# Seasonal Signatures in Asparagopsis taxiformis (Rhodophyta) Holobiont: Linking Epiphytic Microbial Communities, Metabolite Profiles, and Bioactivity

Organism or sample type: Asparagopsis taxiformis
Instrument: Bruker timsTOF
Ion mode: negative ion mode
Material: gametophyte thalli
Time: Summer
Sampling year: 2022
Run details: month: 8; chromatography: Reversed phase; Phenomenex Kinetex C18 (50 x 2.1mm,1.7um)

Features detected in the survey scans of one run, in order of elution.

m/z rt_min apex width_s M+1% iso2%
143.9157 0.32 2.1e3 16 - -
196.9036 0.32 1.2e3 6 - -
174.9927 0.34 1.2e3 6 - -
159.0300 0.43 3.3e3 10 - -
300.6837 0.45 3.3e3 12 - -
253.0933 0.45 3.1e3 11 - -
394.7897 0.49 3.8e3 9 - -
212.9512 0.49 2.6e3 7 - -
115.0401 0.49 2.5e3 10 - -
200.8665 0.51 4.1e3 7 - -
227.1287 0.54 2.6e3 7 - -
179.9201 0.57 3.9e3 7 - -
110.9702 0.57 2.7e3 14 - -
182.8407 0.57 2.2e3 12 - -
178.9352 0.60 2.7e3 7 - -
238.8825 0.67 2.8e3 18 - -
390.6630 0.70 3.8e3 24 - -
392.6608 0.70 3.6e3 22 - -
378.7079 0.70 3.3e3 10 - -
402.6620 0.73 4.0e3 10 - -
400.6641 0.73 3.5e3 13 - -
374.7763 0.73 1.6e3 10 - -
439.6475 0.76 3.7e3 22 - -
421.7382 0.76 3.1e3 12 - -
517.5660 0.76 1.5e3 9 - -
388.6629 0.76 1.4e3 11 - -
376.7248 0.79 3.4e3 17 - -
576.5884 0.79 1.8e3 7 - -
515.5676 0.79 1.5e3 11 - -
166.8976 0.81 3.5e3 28 - -
232.8468 0.81 2.4e3 30 - -
228.8508 0.84 3.3e3 22 - -
309.8237 0.84 2.2e3 15 - -
404.7251 0.84 2.1e3 12 - -
103.0038 0.84 1.6e3 13 - -
201.0257 0.86 3.6e3 108 - -
444.6432 0.86 2.6e3 25 - -
311.7456 0.86 1.5e3 12 - -
262.8459 0.88 2.7e3 25 - -
172.8835 0.92 2.1e3 34 - -
234.9761 0.92 1.7e3 54 - -
531.6300 0.94 1.7e3 11 - -
255.2333 1.06 1.8e3 180 - -
306.7845 1.44 1.3e3 20 - -
162.9120 1.56 2.8e3 40 - -
174.9925 1.61 2.2e3 124 - -
117.9287 1.63 1.6e3 21 - -
160.8433 1.68 1.3e3 16 - -
156.9433 1.72 1.7e3 90 - -
146.9492 1.73 2.2e3 27 - -
250.7541 1.80 1.2e3 22 - -
200.8376 1.97 1.1e3 7 - -
117.9285 2.04 1.5e3 15 - -
117.9287 2.40 1.8e3 62 - -
288.8876 2.57 1.3e3 30 - -
100.9859 2.59 1.1e3 6 - -
194.9060 2.61 3.1e3 203 - -
156.9432 2.69 1.5e3 21 - -
288.8881 2.74 1.5e3 6 - -
162.9200 2.74 1.2e3 14 - -
234.9763 2.81 1.4e3 16 - -
162.9199 2.93 1.1e3 10 - -
141.0170 2.95 3.9e3 215 - -
160.8431 3.12 1.2e3 8 - -
164.8993 3.14 1.4e3 18 - -
288.8873 3.29 1.3e3 14 - -
156.9434 3.48 1.3e3 24 - -
160.9221 3.48 1.2e3 7 - -
246.9276 3.53 2.3e3 35 - -
164.8994 3.55 1.3e3 12 - -
252.8100 3.64 3.8e3 62 - -
160.9222 3.72 1.6e3 6 - -
288.8874 3.72 1.5e3 50 - -
274.8209 3.83 1.9e3 22 - -
140.9784 3.86 1.4e3 12 - -
380.7148 3.88 1.2e3 5 - -
100.9857 3.89 1.7e3 74 - -
156.9432 3.93 1.7e3 30 - -
222.9152 3.95 3.6e3 256 - -
394.8510 3.98 2.4e3 151 - -
138.8753 4.03 1.4e3 6 - -
164.8992 4.12 1.6e3 61 - -
238.8257 4.15 1.4e3 10 - -
255.2332 4.22 1.5e3 37 - -
292.8457 4.22 1.3e3 22 - -
420.1872 4.29 3.5e3 9 - -
534.5856 4.31 1.1e3 8 - -
500.8146 4.37 1.2e3 12 - -
296.7602 4.39 2.4e3 56 - -
255.2331 4.46 1.4e3 10 - -
162.9012 4.48 1.9e3 100 - -
328.8797 4.49 2.7e3 222 - -
288.8868 4.51 1.4e3 15 - -
290.7666 4.55 2.3e3 44 - -
280.7779 4.56 4.1e3 18 - -
276.7992 4.56 1.3e3 13 - -
286.7705 4.58 3.9e3 16 - -
227.1292 4.58 1.9e3 26 - -
304.9317 4.65 3.1e3 9 - -
179.0348 4.68 2.4e3 9 - -
312.8230 4.68 1.4e3 40 - -
522.6546 4.70 1.2e3 7 - -
143.1078 4.72 1.7e3 4 - -
520.6564 4.72 1.5e3 8 - -
332.7414 4.75 1.5e3 12 - -
350.8697 4.75 1.2e3 12 - -
442.6607 4.77 4.0e3 10 - -
330.7435 4.77 1.9e3 10 - -
136.8777 4.77 1.4e3 46 - -
242.1762 4.79 3.0e3 8 - -
226.8740 4.79 1.3e3 12 - -
239.1651 4.81 1.6e3 5 - -
209.1547 4.85 4.0e3 10 - -
182.9888 4.92 1.3e3 23 - -
114.8956 4.96 3.0e3 45 - -
298.8215 4.98 2.4e3 8 - -
138.8752 4.98 1.8e3 138 - -
164.8993 4.98 1.6e3 31 - -
396.8121 4.98 1.3e3 18 - -
169.1236 5.00 4.0e3 9 - -
290.8477 5.02 1.6e3 73 - -
154.1239 5.04 2.4e3 8 - -
428.8212 5.04 2.1e3 6 - -
255.2333 5.04 1.4e3 31 - -
332.8391 5.11 1.4e3 10 - -
330.7615 5.13 1.8e3 59 - -
346.8073 5.13 1.5e3 7 - -
126.9220 5.15 2.9e3 10 - -
224.8762 5.15 1.8e3 87 - -
124.9243 5.17 2.9e3 10 - -
162.9015 5.17 1.4e3 39 - -
299.0445 5.19 2.1e3 26 - -
221.0672 5.21 3.0e3 34 - -
120.9094 5.21 2.4e3 159 - -
328.7635 5.21 1.2e3 6 - -
301.0521 5.25 1.9e3 25 - -
118.9114 5.27 2.5e3 146 - -
140.9192 5.27 1.7e3 71 - -
506.5740 5.31 2.3e3 10 - -
142.9173 5.31 1.9e3 99 - -
241.0751 5.31 1.7e3 32 - -
330.8401 5.31 1.6e3 48 - -
390.6834 5.31 1.4e3 34 - -
500.5801 5.33 2.5e3 10 - -
416.6795 5.33 1.8e3 46 - -
261.0598 5.35 3.1e3 31 - -
341.1968 5.35 1.9e3 6 - -
144.9648 5.35 1.7e3 98 - -
226.8738 5.35 1.6e3 38 - -
458.5879 5.37 4.0e3 7 - -
460.5857 5.37 3.9e3 6 - -
456.5896 5.37 2.0e3 5 - -
398.8098 5.37 1.4e3 30 - -
430.6948 5.39 1.2e3 9 - -
498.1256 5.41 3.8e3 8 - -
500.1240 5.41 3.5e3 9 - -
440.1813 5.41 3.3e3 8 - -
333.2105 5.41 2.5e3 13 - -
230.8309 5.41 2.4e3 50 - -
546.1123 5.41 1.8e3 5 - -
506.7914 5.43 3.7e3 8 - -
508.7891 5.46 2.9e3 9 - -
376.7090 5.52 3.3e3 101 - -
418.6771 5.52 2.5e3 41 - -
432.6935 5.52 1.9e3 43 - -
434.6911 5.54 1.4e3 14 - -
312.8234 5.54 1.4e3 11 - -
310.7572 5.54 1.2e3 11 - -
380.7144 5.56 2.1e3 115 - -
292.8457 5.56 1.8e3 77 - -
182.9886 5.58 1.3e3 29 - -
244.8753 5.58 1.1e3 11 - -
420.6752 5.60 1.8e3 29 - -
330.8404 5.60 1.5e3 40 - -
310.8778 5.61 1.5e3 33 - -
332.8382 5.70 1.6e3 58 - -
546.6047 5.70 1.4e3 5 - -
239.1292 5.72 3.0e3 5 - -
195.1394 5.72 2.7e3 5 - -
548.6039 5.72 1.5e3 4 - -
376.7809 5.75 1.8e3 4 - -
556.6554 5.77 1.8e3 5 - -
170.9453 5.78 1.9e3 4 - -
164.8990 5.78 1.3e3 8 - -
614.6637 5.82 4.1e3 6 - -
612.6650 5.82 2.2e3 5 - -
616.6614 5.82 2.2e3 4 - -
372.7134 5.82 2.0e3 109 - -
226.8738 5.82 1.2e3 7 - -
270.9430 5.85 1.1e3 13 - -
506.8327 5.90 1.5e3 32 - -
292.8455 5.90 1.4e3 15 - -
440.8607 5.92 2.6e3 73 - -
576.0368 5.99 4.0e3 8 - -
624.0229 5.99 2.4e3 6 - -
626.0214 5.99 2.3e3 7 - -
442.6782 5.99 2.3e3 6 - -
138.9404 5.99 2.0e3 27 - -
520.0907 5.99 1.9e3 5 - -
518.0932 6.01 1.8e3 5 - -
114.9340 6.01 1.6e3 9 - -
255.1605 6.03 3.0e3 8 - -
124.9243 6.03 2.6e3 8 - -
126.9220 6.03 2.6e3 8 - -
200.9192 6.03 1.7e3 5 - -
140.9379 6.03 1.6e3 10 - -
380.7137 6.03 1.4e3 21 - -
476.8701 6.05 2.7e3 5 - -
100.9857 6.07 2.4e3 217 - -
126.0321 6.09 1.3e3 4 - -
209.1549 6.11 1.9e3 8 - -
140.9193 6.13 1.5e3 7 - -
292.8456 6.13 1.4e3 13 - -
194.0822 6.15 4.0e3 8 - -
211.1706 6.15 3.6e3 6 - -
299.1634 6.15 1.9e3 6 - -
142.9174 6.15 1.6e3 16 - -
226.8738 6.16 1.4e3 9 - -
224.8762 6.18 1.8e3 9 - -
290.8479 6.22 1.4e3 18 - -
310.8776 6.24 1.9e3 20 - -
140.9783 6.25 2.9e3 164 - -
208.8294 6.25 1.3e3 13 - -
312.9145 6.27 3.6e3 153 - -
374.1159 6.27 3.5e3 7 - -
372.1179 6.27 3.1e3 6 - -
326.9063 6.27 2.9e3 12 - -
179.1077 6.27 2.0e3 5 - -
324.9085 6.27 1.6e3 9 - -
352.2133 6.29 3.2e3 6 - -
420.1037 6.29 2.7e3 5 - -
626.4952 6.31 3.8e3 6 - -
138.9106 6.31 1.3e3 21 - -
239.0597 6.35 3.0e3 7 - -
259.1918 6.35 2.3e3 38 - -
350.8703 6.35 1.9e3 61 - -
166.9571 6.35 1.4e3 17 - -
224.8760 6.36 1.2e3 9 - -
315.2545 6.38 3.3e3 14 - -
351.2177 6.40 1.7e3 4 - -
686.9671 6.40 1.5e3 13 - -
394.8514 6.42 1.4e3 19 - -
162.9601 6.43 2.4e3 172 - -
278.8305 6.43 2.1e3 5 - -
506.8322 6.43 1.7e3 19 - -
208.8291 6.43 1.6e3 24 - -
206.8312 6.43 1.6e3 40 - -
136.8775 6.43 1.5e3 17 - -
423.6595 6.45 2.3e3 5 - -
421.6620 6.45 2.0e3 6 - -
425.6576 6.45 1.8e3 4 - -
330.7624 6.47 2.4e3 7 - -
328.7643 6.47 2.2e3 7 - -
296.7603 6.47 1.8e3 42 - -
223.1337 6.48 3.5e3 4 - -
244.8750 6.48 1.6e3 55 - -
290.7669 6.50 2.0e3 50 - -
330.8399 6.50 1.3e3 9 - -
226.8736 6.52 1.5e3 14 - -
416.8465 6.54 2.6e3 10 - -
185.1546 6.54 2.4e3 10 - -
388.8539 6.55 3.4e3 7 - -
271.2280 6.55 1.5e3 6 - -
756.9358 6.55 1.3e3 5 - -
312.8235 6.57 1.3e3 34 - -
680.4412 6.59 3.6e3 8 - -
686.4355 6.59 3.1e3 5 - -
638.4901 6.59 1.9e3 7 - -
358.7383 6.62 2.3e3 9 - -
442.7126 6.62 2.3e3 6 - -
360.7373 6.62 2.1e3 10 - -
520.5893 6.62 1.9e3 6 - -
278.8303 6.62 1.3e3 9 - -
467.0896 6.64 3.8e3 10 - -
464.6164 6.64 2.6e3 6 - -
470.6102 6.64 2.4e3 6 - -
814.8804 6.64 2.4e3 12 - -
385.1655 6.64 2.3e3 6 - -
816.8790 6.64 2.0e3 9 - -
522.5869 6.64 2.0e3 6 - -
810.8497 6.64 1.9e3 13 - -
636.4984 6.64 1.7e3 8 - -
380.7160 6.67 3.9e3 13 - -
634.5037 6.67 2.9e3 10 - -
894.8108 6.67 2.0e3 13 - -
812.8483 6.67 2.0e3 14 - -
746.9542 6.67 1.8e3 14 - -
350.2329 6.67 1.6e3 7 - -
144.9647 6.67 1.5e3 39 - -
297.1527 6.70 3.9e3 10 - -
360.7544 6.70 2.8e3 9 - -
362.7521 6.70 2.8e3 6 - -
632.5066 6.70 2.7e3 9 - -
162.9200 6.70 2.6e3 10 - -
160.9218 6.70 2.5e3 10 - -
938.7611 6.70 1.6e3 6 - -
282.8260 6.70 1.6e3 12 - -
416.6632 6.73 3.1e3 54 - -
630.5073 6.73 1.7e3 6 - -
940.7598 6.73 1.6e3 6 - -
986.7456 6.75 1.8e3 5 - -
188.9054 6.76 3.0e3 8 - -
282.8434 6.76 1.8e3 5 - -
255.2334 6.76 1.4e3 14 - -
288.7380 6.78 3.0e3 50 - -
416.7441 6.78 3.0e3 6 - -
418.7420 6.78 2.8e3 5 - -
508.6881 6.78 2.8e3 5 - -
516.6804 6.78 2.3e3 5 - -
328.9217 6.78 1.7e3 15 - -
832.8286 6.81 2.9e3 9 - -
878.8172 6.81 2.7e3 8 - -
830.8306 6.81 2.3e3 7 - -
244.9061 6.81 1.8e3 121 - -
880.8151 6.81 1.6e3 10 - -
395.2440 6.83 4.0e3 6 - -
284.7418 6.83 3.6e3 30 - -
558.6714 6.83 3.2e3 7 - -
560.6696 6.83 2.9e3 7 - -
258.8435 6.83 2.2e3 7 - -
760.9708 6.83 2.0e3 5 - -
684.9518 6.85 2.1e3 13 - -
332.7284 6.85 1.5e3 11 - -
217.0032 6.85 1.2e3 13 - -
204.9134 6.86 2.5e3 157 - -
334.7262 6.86 1.5e3 6 - -
686.9519 6.88 2.2e3 11 - -
596.6530 6.90 2.2e3 5 - -
310.8778 6.90 1.7e3 20 - -
350.8706 6.90 1.6e3 23 - -
286.8391 6.92 2.2e3 4 - -
118.9271 6.92 1.6e3 13 - -
210.8873 6.92 1.3e3 10 - -
244.8750 6.94 1.6e3 25 - -
582.5049 6.97 4.0e3 6 - -
666.4270 6.97 3.9e3 5 - -
424.7366 6.97 3.8e3 7 - -
662.4311 6.97 2.6e3 5 - -
591.0475 6.97 2.5e3 16 - -
668.4252 6.97 2.2e3 5 - -
164.8994 6.97 1.2e3 5 - -
422.7384 6.99 3.7e3 8 - -
194.9060 7.01 1.9e3 99 - -
459.0996 7.05 2.9e3 7 - -
525.0710 7.05 2.8e3 6 - -
208.9085 7.05 1.7e3 19 - -
748.9714 7.07 2.2e3 13 - -
166.9569 7.07 1.3e3 7 - -
830.8294 7.07 1.2e3 8 - -
297.2436 7.09 3.5e3 12 - -
274.1810 7.09 2.7e3 9 - -
425.6579 7.09 2.4e3 4 - -
421.6623 7.09 2.1e3 5 - -
138.9104 7.09 1.6e3 39 - -
180.8423 7.11 3.7e3 8 - -
423.6601 7.11 3.4e3 8 - -
184.8230 7.11 3.0e3 7 - -
360.7368 7.11 2.0e3 7 - -
294.7762 7.11 2.0e3 7 - -
358.7384 7.11 1.7e3 13 - -
240.7923 7.11 1.4e3 17 - -
178.8443 7.13 3.9e3 8 - -
138.8753 7.13 2.2e3 20 - -
796.8527 7.13 2.2e3 6 - -
794.8558 7.13 2.1e3 7 - -
136.8775 7.13 1.4e3 9 - -
714.9291 7.15 2.6e3 17 - -
250.7539 7.15 2.4e3 4 - -
252.7516 7.15 2.1e3 6 - -
814.8600 7.16 1.5e3 11 - -
397.2266 7.18 3.2e3 5 - -
328.8808 7.20 1.2e3 8 - -
860.8505 7.22 3.4e3 16 - -
235.1341 7.22 2.2e3 5 - -
754.9176 7.24 3.2e3 25 - -
834.8447 7.24 2.4e3 7 - -
832.8452 7.24 1.9e3 6 - -
383.2439 7.24 1.9e3 11 - -
880.8324 7.24 1.7e3 6 - -
288.2267 7.24 1.5e3 14 - -
295.2283 7.26 3.6e3 13 - -
335.2230 7.26 2.2e3 5 - -
319.2307 7.26 2.0e3 7 - -
144.9648 7.28 1.2e3 8 - -
706.9315 7.30 1.8e3 10 - -
440.8604 7.30 1.6e3 16 - -
244.8750 7.30 1.4e3 16 - -
319.0208 7.31 2.0e3 9 - -
299.2595 7.33 2.9e3 7 - -
138.8753 7.33 1.5e3 8 - -
310.8777 7.35 1.7e3 7 - -
499.3193 7.35 1.6e3 6 - -
668.9586 7.37 1.8e3 8 - -
670.9564 7.37 1.4e3 10 - -
443.1410 7.37 1.2e3 5 - -
355.2124 7.40 3.3e3 4 - -
872.8509 7.40 2.2e3 12 - -
753.9236 7.40 2.1e3 24 - -
205.1596 7.40 1.5e3 8 - -
350.8694 7.40 1.3e3 4 - -
